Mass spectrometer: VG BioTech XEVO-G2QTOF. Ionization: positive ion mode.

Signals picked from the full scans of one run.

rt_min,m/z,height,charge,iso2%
2.25,443.164,3.5e2,-,-
2.25,279.095,3.2e2,-,-
2.26,371.128,5.1e2,-,-
2.26,262.984,5.7e2,-,-
2.26,191.032,4.6e2,-,-
2.26,234.997,3.2e2,-,-
2.26,215.138,4.6e2,-,-
2.26,130.049,4.1e2,-,-
2.27,290.989,7.3e2,-,-
2.27,224.078,7.1e2,-,-
2.27,245.989,5.1e2,-,-
2.27,130.045,4.2e2,-,-
2.27,371.124,3.8e2,-,-
2.27,250.095,3.4e2,-,-
2.27,184.019,7.4e2,-,-
2.27,168.045,7.6e2,-,-
2.27,256.998,3.8e2,-,-
2.27,217.994,4.5e2,-,-
2.27,235.963,4.3e2,-,-
2.27,119.052,3.3e2,-,-
2.28,165.057,5.1e2,-,-
2.28,421.084,3.9e2,-,-
2.28,184.016,5.0e2,-,-
2.28,182.984,4.1e2,-,-
2.28,161.537,4.1e2,-,-
2.28,81.034,4.0e2,-,-
2.29,87.026,7.2e2,-,-
2.29,166.086,6.7e2,1,-
2.29,98.061,7.9e2,1,-
2.29,141.522,6.4e2,-,-
2.29,161.540,3.4e2,-,-
2.29,130.049,5.4e2,-,-
2.29,245.988,7.2e2,-,-
2.29,174.023,6.5e2,2,-
2.29,173.525,3.2e2,-,-
2.30,168.047,8.4e2,-,-
2.30,125.023,4.0e2,-,-
2.30,141.526,4.6e2,-,-
2.30,141.961,3.8e2,-,-
2.30,244.981,3.7e2,-,-
2.30,361.025,8.5e2,-,-
2.30,182.988,4.6e2,-,-
2.30,87.030,3.1e2,-,-
2.30,451.089,4.0e2,-,-
2.31,154.990,4.7e2,-,-
2.31,184.023,4.5e2,-,-
2.31,130.963,3.5e2,-,-
2.31,148.055,3.7e2,-,-
2.32,184.019,3.6e2,-,-
2.32,130.047,3.4e2,-,-
2.32,247.131,7.7e2,-,-
2.32,258.023,4.4e2,-,-
2.32,247.124,5.1e2,-,-
2.33,113.965,3.2e2,-,-
2.33,130.967,7.0e2,-,-
2.33,307.043,6.3e2,-,-
2.33,182.983,5.2e2,-,-
2.33,186.024,3.4e2,-,-
2.33,258.018,6.3e2,-,-
2.33,247.128,4.2e2,-,-
2.33,127.038,3.6e2,-,-
2.33,275.106,7.7e2,-,-
2.33,291.084,7.6e2,-,-
2.33,307.047,6.3e2,-,-
2.33,394.207,3.5e2,-,-
2.34,558.164,3.2e2,-,-
2.34,204.004,3.5e2,-,-
2.34,171.994,3.7e2,-,-
2.34,131.050,3.9e2,-,-
2.34,141.962,3.7e2,-,-
2.34,226.069,3.4e2,-,-
2.34,307.054,3.3e2,-,-
2.35,327.049,4.5e2,-,-
2.35,169.977,5.6e2,-,-
2.35,190.127,8.7e2,-,-
2.35,199.987,3.8e2,-,-
2.36,454.167,4.8e2,-,-
2.37,127.039,5.9e2,1,-
2.37,190.086,6.5e2,-,-
2.37,454.174,8.3e2,-,-
2.37,358.094,3.5e2,-,-
2.37,107.050,4.8e2,-,-
2.38,327.046,3.4e2,-,-
2.38,128.948,4.6e2,-,-
2.38,169.981,4.4e2,-,-
2.39,182.984,6.0e2,-,-
2.39,358.088,4.6e2,-,-
2.39,190.089,4.6e2,-,-
2.39,168.091,4.4e2,-,-
2.39,132.053,4.3e2,-,-
2.39,127.042,3.2e2,-,-
2.39,154.992,3.1e2,-,-
2.39,182.987,6.5e2,-,-
2.40,112.073,4.6e2,-,-
2.40,182.986,5.9e2,-,-
2.41,223.050,4.1e2,-,-
2.41,320.131,6.1e2,1,-
2.41,141.960,5.5e2,-,-
2.42,252.065,4.3e2,-,-
2.42,112.078,6.8e2,-,-
2.42,169.977,5.7e2,-,-
2.42,141.957,4.0e2,-,-
2.42,124.040,6.1e2,-,-
2.42,159.088,3.3e2,-,-
2.42,385.111,5.5e2,-,-
2.42,221.094,3.2e2,-,-
2.43,112.076,6.4e2,-,-
2.43,128.951,7.6e2,-,-
2.43,223.056,5.7e2,-,-
2.43,140.071,5.1e2,-,-
2.43,169.981,4.5e2,-,-
2.43,196.059,3.9e2,-,-
2.43,154.992,3.8e2,-,-
2.43,365.197,3.1e2,-,-
2.44,171.995,3.2e2,-,-
2.44,116.071,3.1e2,-,-
2.44,385.113,4.4e2,-,-
2.45,252.071,9.1e2,-,-
2.45,182.984,7.0e2,-,-
2.45,130.967,6.6e2,-,-
2.46,162.055,7.4e2,1,-
2.46,194.086,3.8e2,-,-
2.46,146.062,6.6e2,-,-
2.46,113.963,3.6e2,-,-
2.46,279.134,3.6e2,-,-
2.46,128.947,3.3e2,-,-
2.46,169.979,5.1e2,-,-
2.46,154.988,3.3e2,-,-
2.47,109.028,3.9e2,-,-
2.47,227.106,4.3e2,-,-
2.47,130.050,3.3e2,-,-
2.47,439.222,4.4e2,-,-
2.48,349.017,3.2e2,-,-
2.48,333.059,9.2e2,-,-
2.48,384.117,5.3e2,-,-
2.48,279.130,5.1e2,-,-
2.48,163.985,4.3e2,-,-
2.48,227.102,6.6e2,-,-
2.48,290.091,3.9e2,-,-
2.48,145.050,3.8e2,-,-
2.48,223.059,3.2e2,-,-
2.48,312.127,3.5e2,-,-
2.48,271.076,6.1e2,-,-
2.49,141.958,4.1e2,-,-
2.49,317.086,5.5e2,-,-
2.49,433.129,3.3e2,-,-
2.49,240.049,4.7e2,-,-
2.49,221.122,4.1e2,-,-
2.50,221.119,4.7e2,-,-
2.50,471.104,8.5e2,-,-
2.50,333.054,4.4e2,-,-
2.50,113.964,3.3e2,-,-
2.50,221.129,3.3e2,-,-
2.51,169.980,5.3e2,-,-
2.51,184.097,7.8e2,-,-
2.51,154.990,4.6e2,-,-
2.52,206.047,7.3e2,-,-
2.52,182.986,5.6e2,-,-
2.52,243.133,4.7e2,-,-
2.52,242.153,4.0e2,-,-
2.53,111.018,3.5e2,-,-
2.53,171.996,3.3e2,-,-
2.54,182.986,6.2e2,-,-
2.54,112.077,3.2e2,-,-
2.54,225.077,8.1e2,-,-
2.54,141.958,4.2e2,-,-
2.54,186.958,9.2e2,1,-
2.55,194.141,5.1e2,-,-
2.55,319.129,9.1e2,-,-
2.55,128.143,7.3e2,-,-
2.55,175.116,4.2e2,-,-
2.56,193.146,9.5e2,-,-
2.56,116.071,4.1e2,-,-
2.56,233.151,5.7e2,-,-
2.56,132.103,4.1e2,-,-
2.57,203.138,4.4e2,-,-
2.57,158.081,7.2e2,-,-
2.57,170.081,3.2e2,-,-
2.58,189.126,3.5e2,-,-
2.58,112.076,4.7e2,-,-
2.59,125.023,8.4e2,-,-
2.59,355.113,6.8e2,-,-
2.59,189.122,5.3e2,-,-
2.59,130.050,3.2e2,-,-
2.60,400.150,4.8e2,-,-
2.60,144.048,3.5e2,-,-
2.61,194.117,5.3e2,-,-
2.61,158.083,3.4e2,-,-
2.61,207.065,8.9e2,-,-
2.61,199.062,3.6e2,-,-
2.61,141.955,3.3e2,-,-
2.61,229.154,4.3e2,-,-
2.63,130.967,8.1e2,-,-
2.64,243.137,4.0e2,-,-
2.64,171.105,4.3e2,-,-
2.64,268.068,3.2e2,-,-
2.64,240.091,4.0e2,-,-
2.64,229.155,3.6e2,1,-
2.66,570.096,6.0e2,-,-
2.66,392.096,3.1e2,-,-
2.66,570.110,5.5e2,-,-
2.67,169.978,6.5e2,-,-
2.68,171.992,4.5e2,-,-
2.69,169.978,7.4e2,-,-
2.69,261.064,4.3e2,-,-
2.70,113.964,3.9e2,-,-
2.70,486.135,4.3e2,1,-
2.71,171.993,4.2e2,-,-
2.72,356.081,5.5e2,-,-
2.72,198.994,3.3e2,-,-
2.72,186.954,6.1e2,-,-
2.72,161.063,4.6e2,-,-
2.72,213.038,4.1e2,-,-
2.73,356.076,6.3e2,-,-
2.73,435.023,3.8e2,-,-
2.73,128.953,3.8e2,-,-
2.73,111.020,3.3e2,-,-
2.73,487.115,7.1e2,-,-
2.73,434.016,3.4e2,-,-
2.74,487.110,4.5e2,-,-
2.75,356.078,4.2e2,-,-
2.75,316.069,3.2e2,-,-
2.75,486.117,4.1e2,-,-
2.76,116.071,3.7e2,-,-
2.76,110.020,3.2e2,-,-
2.76,154.990,5.1e2,-,-
2.76,111.022,3.7e2,-,-
2.77,141.963,3.2e2,-,-
2.77,485.128,4.1e2,-,-
2.78,133.065,3.2e2,-,-
2.78,130.967,7.1e2,-,-
2.78,169.979,7.6e2,-,-
2.79,141.960,4.3e2,-,-
2.79,392.149,3.6e2,-,-
2.79,182.985,6.0e2,-,-
2.80,182.061,3.3e2,-,-
2.80,161.080,5.6e2,-,-
2.80,161.083,5.5e2,-,-
2.81,128.951,7.4e2,1,-
2.81,229.153,3.9e2,-,-
2.81,141.959,3.8e2,-,-
2.82,169.977,7.4e2,-,-
2.82,171.994,3.5e2,-,-
2.83,146.059,9.2e2,-,-
2.84,333.148,5.2e2,-,-
2.84,281.100,5.8e2,-,-
2.84,196.047,4.0e2,-,-
2.85,207.063,4.8e2,-,-
2.85,196.050,4.0e2,-,-
2.85,333.145,6.4e2,-,-
2.86,307.168,8.1e2,1,-
2.86,334.036,5.6e2,-,-
2.87,117.091,5.8e2,-,-
2.87,147.032,4.0e2,-,-
2.87,196.047,5.9e2,-,-
2.87,475.977,4.6e2,-,-
2.87,268.102,3.4e2,-,-
2.88,279.090,3.1e2,-,-
2.88,164.037,5.0e2,-,-
2.88,155.034,6.6e2,-,-
2.88,146.063,3.7e2,-,-
2.88,344.103,5.6e2,-,-
2.88,763.173,4.4e2,-,-
2.88,326.088,3.6e2,-,-
2.88,130.066,3.9e2,-,-
2.88,763.152,3.7e2,-,-
2.89,134.044,3.3e2,-,-
2.89,343.107,8.0e2,-,-
2.89,536.137,6.2e2,-,-
2.89,374.076,8.2e2,-,-
2.89,87.027,4.0e2,-,-
2.89,82.065,7.1e2,-,-
2.89,235.156,5.8e2,-,-
2.89,196.046,5.8e2,-,-
2.89,536.129,7.0e2,-,-
2.89,474.972,5.5e2,-,-
2.89,147.028,3.6e2,-,-
2.90,128.052,4.1e2,-,-
2.90,380.061,3.6e2,-,-
2.90,207.069,3.4e2,-,-
2.90,157.048,3.6e2,-,-
2.90,181.051,8.0e2,-,-
2.90,127.039,4.4e2,-,-
2.90,133.051,3.8e2,-,-
2.90,195.065,3.4e2,-,-
2.91,137.024,5.6e2,-,-
2.91,157.050,5.9e2,1,-
2.91,177.055,6.0e2,-,-
2.92,186.960,5.1e2,-,-
2.92,192.037,3.3e2,-,-
2.92,146.060,3.2e2,-,-
2.92,279.141,3.3e2,-,-
2.92,137.060,3.8e2,-,-
2.93,180.077,4.9e2,-,-
2.93,172.075,3.7e2,-,-
2.93,395.020,5.8e2,-,-
2.93,103.054,4.3e2,-,-
2.93,378.039,5.9e2,-,-
2.93,125.024,3.7e2,-,-
2.93,158.083,6.4e2,-,-
2.94,154.991,3.3e2,-,-
2.94,395.016,3.3e2,-,-
2.94,279.136,4.5e2,-,-
2.94,132.053,7.1e2,-,-
2.94,342.102,3.3e2,-,-
2.95,231.171,4.4e2,-,-
2.95,188.071,3.1e2,-,-
2.95,381.096,6.4e2,-,-
2.95,169.979,5.2e2,-,-
2.95,137.061,3.3e2,-,-
2.95,158.081,7.6e2,-,-
2.95,377.088,3.8e2,-,-
2.96,171.994,3.3e2,-,-
2.97,110.021,4.5e2,-,-
2.97,128.951,7.2e2,-,-
2.98,182.986,6.5e2,-,-
2.99,130.967,6.6e2,-,-
2.99,199.987,4.5e2,-,-
2.99,154.991,4.3e2,-,-
3.00,96.960,3.2e2,-,-
3.00,193.051,4.4e2,-,-
3.00,141.959,3.6e2,-,-
3.00,193.047,5.9e2,-,-
3.00,169.978,7.3e2,-,-
3.00,182.982,5.3e2,-,-
3.01,127.039,4.0e2,-,-
3.02,499.134,3.4e2,-,-
3.02,182.987,5.7e2,-,-
3.02,202.125,7.5e2,-,-
3.03,341.137,5.3e2,-,-
3.03,184.119,8.5e2,-,-
3.03,225.074,7.9e2,-,-
3.04,425.085,3.8e2,-,-
3.04,467.072,6.0e2,-,-
3.04,169.975,3.7e2,-,-
3.05,440.040,4.7e2,1,-
3.05,186.958,6.8e2,-,-
3.05,548.038,5.4e2,-,-
3.05,234.099,3.9e2,-,-
3.05,440.047,3.3e2,1,-
3.05,170.100,3.8e2,-,-
3.05,134.097,3.6e2,-,-
3.06,175.040,8.1e2,1,-
3.06,907.288,5.1e2,1,-
3.06,136.113,6.4e2,-,-
3.06,204.123,6.2e2,-,-
3.06,161.059,3.9e2,-,-
3.06,452.122,3.8e2,-,-
3.07,255.112,3.2e2,-,-
3.07,209.062,6.4e2,-,-
3.07,189.049,4.1e2,-,-
3.08,494.117,5.6e2,-,-
3.08,239.055,3.5e2,-,-
3.08,277.169,7.5e2,-,-
3.08,502.998,3.1e2,-,-
3.09,862.222,5.3e2,-,-
3.09,279.132,6.2e2,-,-
3.10,249.088,8.5e2,-,-
3.10,449.073,3.6e2,-,-
3.10,310.143,3.6e2,-,-
3.10,239.053,6.9e2,-,-
3.10,162.038,5.0e2,-,-
3.10,416.166,4.0e2,1,-
3.10,239.050,5.9e2,-,-
3.10,190.056,5.4e2,-,-
3.10,235.071,3.4e2,-,-
3.10,502.984,6.5e2,-,-
3.10,279.140,3.5e2,-,-
3.10,174.038,8.2e2,-,-
3.10,817.178,4.6e2,-,-
3.10,155.061,3.8e2,-,-
3.10,449.066,3.4e2,-,-
3.11,498.178,4.1e2,1,-
3.11,162.036,3.7e2,-,-
3.11,368.107,3.4e2,-,-
3.11,149.075,4.4e2,-,-
3.11,336.117,3.8e2,-,-
3.11,407.068,3.7e2,-,-
3.11,502.991,4.6e2,-,-
3.11,120.044,3.3e2,-,-
3.11,498.169,5.8e2,-,-
3.11,162.042,4.2e2,-,-
3.12,169.976,3.2e2,-,-
3.12,186.959,3.2e2,-,-
3.12,611.162,9.4e2,1,-
3.12,758.215,3.2e2,-,-
3.13,757.220,8.9e2,1,-
3.15,130.964,5.5e2,-,-
3.15,612.167,3.9e2,-,-
3.15,351.110,4.5e2,-,-
3.16,186.955,7.9e2,-,-
3.16,116.069,3.1e2,-,-
3.16,293.102,4.5e2,-,-
3.17,111.021,3.3e2,-,-
3.18,116.071,4.0e2,-,-
3.18,182.984,5.0e2,-,-
3.18,199.987,4.6e2,-,-
3.18,146.061,4.0e2,-,-
3.19,169.978,6.7e2,-,-
3.20,159.966,3.2e2,-,-
